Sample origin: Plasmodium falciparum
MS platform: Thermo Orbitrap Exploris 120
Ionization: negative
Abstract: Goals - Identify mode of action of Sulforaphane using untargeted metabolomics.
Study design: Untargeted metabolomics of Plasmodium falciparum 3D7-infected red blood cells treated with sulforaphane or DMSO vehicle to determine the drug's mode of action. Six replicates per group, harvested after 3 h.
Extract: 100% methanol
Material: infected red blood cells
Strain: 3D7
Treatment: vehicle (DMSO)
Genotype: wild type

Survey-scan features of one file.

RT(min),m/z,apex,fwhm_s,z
6.17,1031.553,1.6e6,3,1
6.17,298.190,1.0e6,3,2
6.17,172.040,8.1e5,4,-
6.19,528.268,1.4e7,4,1
6.19,474.236,9.5e6,4,1
6.19,138.056,3.1e6,3,1
6.19,597.387,1.8e6,4,1
6.19,190.054,1.2e6,4,-
6.20,75.009,1.2e7,4,-
6.20,514.324,6.8e6,109,1
6.20,297.066,1.0e6,5,-
6.20,380.257,9.2e5,4,-
6.22,75.009,1.2e7,4,-
6.22,713.474,9.4e5,56,1
6.26,75.009,1.1e7,6,-
6.28,91.022,1.5e6,36,-
6.31,75.009,9.7e6,5,-
6.31,94.981,9.1e5,12,-
6.46,75.009,6.1e6,4,-
6.49,75.009,6.2e6,10,-
6.51,308.125,1.1e6,18,1
6.51,267.146,9.2e5,18,1
6.52,94.981,9.9e5,15,-
6.57,217.119,1.4e6,33,1
6.70,94.981,1.1e6,13,-
6.75,91.022,1.7e6,48,1
7.07,200.002,7.8e5,15,1
7.10,195.033,1.3e6,15,1
7.13,94.981,1.2e6,4,-
7.22,166.054,1.5e6,75,-
7.24,94.981,1.3e6,19,-
7.25,237.091,1.4e6,5,-
7.31,371.219,3.9e6,23,1
7.43,563.312,8.4e5,15,-
7.51,94.981,1.1e6,4,-
7.54,166.054,1.1e6,17,-
7.54,609.318,8.4e5,46,1
7.56,94.981,1.3e6,4,-
7.57,267.066,8.6e5,17,-
7.62,915.596,2.8e6,46,-
7.62,91.022,1.6e6,20,1
7.62,128.035,1.0e6,9,-
7.66,89.024,1.8e6,23,-
7.68,94.981,1.2e6,9,-
7.72,415.183,2.4e6,18,1
7.74,128.035,1.9e6,7,-
7.77,653.282,2.9e6,17,-
7.77,91.022,1.5e6,33,-
7.82,164.072,1.9e6,6,1
7.82,654.286,8.7e5,16,1
7.83,128.035,2.8e6,6,-
7.85,89.024,1.8e7,3,-
7.88,689.428,1.7e7,74,1
7.88,76.604,8.3e5,19,-
7.88,623.333,7.6e5,77,-
7.89,89.024,3.1e7,4,-
7.91,497.172,9.3e5,38,-
7.94,128.035,3.8e6,6,-
7.94,135.031,1.5e6,5,-
7.95,89.024,3.6e7,7,1
7.97,89.024,3.6e7,4,1
7.98,485.192,1.4e6,16,1
7.98,90.028,1.0e6,16,-
8.00,89.024,3.9e7,3,1
8.00,187.042,1.7e6,12,-
8.01,89.024,3.8e7,6,1
8.01,135.031,2.3e6,10,1
8.04,89.024,3.6e7,4,-
8.09,128.035,1.2e7,7,-
8.09,76.604,8.2e5,10,-
8.16,128.035,1.5e7,14,1
8.16,237.083,1.7e6,13,-
8.24,89.024,1.0e7,20,-
8.24,237.099,2.5e6,20,-
8.24,713.289,1.7e6,35,1
8.26,130.087,5.9e6,14,1
8.26,477.186,3.4e6,29,1
8.26,237.085,2.2e6,16,-
8.30,237.091,2.9e8,24,1
8.30,475.190,4.3e7,28,1
8.32,238.089,1.1e6,23,-
8.33,237.084,2.1e6,17,-
8.33,237.101,1.5e6,10,-
8.35,76.604,8.1e5,13,-
8.38,951.388,1.2e6,35,-
8.41,691.434,1.3e6,72,-
8.42,94.981,1.2e6,31,-
8.44,259.130,1.1e6,16,-
8.48,146.046,1.8e6,6,-
8.48,497.229,8.8e5,18,-
8.48,76.604,8.0e5,5,-
8.51,155.010,8.2e5,16,-
8.54,146.046,2.6e6,4,-
8.56,497.172,9.7e5,10,1
8.58,620.272,2.0e6,9,1
8.58,448.179,1.5e6,12,1
8.59,130.087,4.9e6,6,-
8.59,146.046,2.7e6,10,-
8.59,94.981,1.6e6,5,-
8.61,916.600,1.5e6,15,1
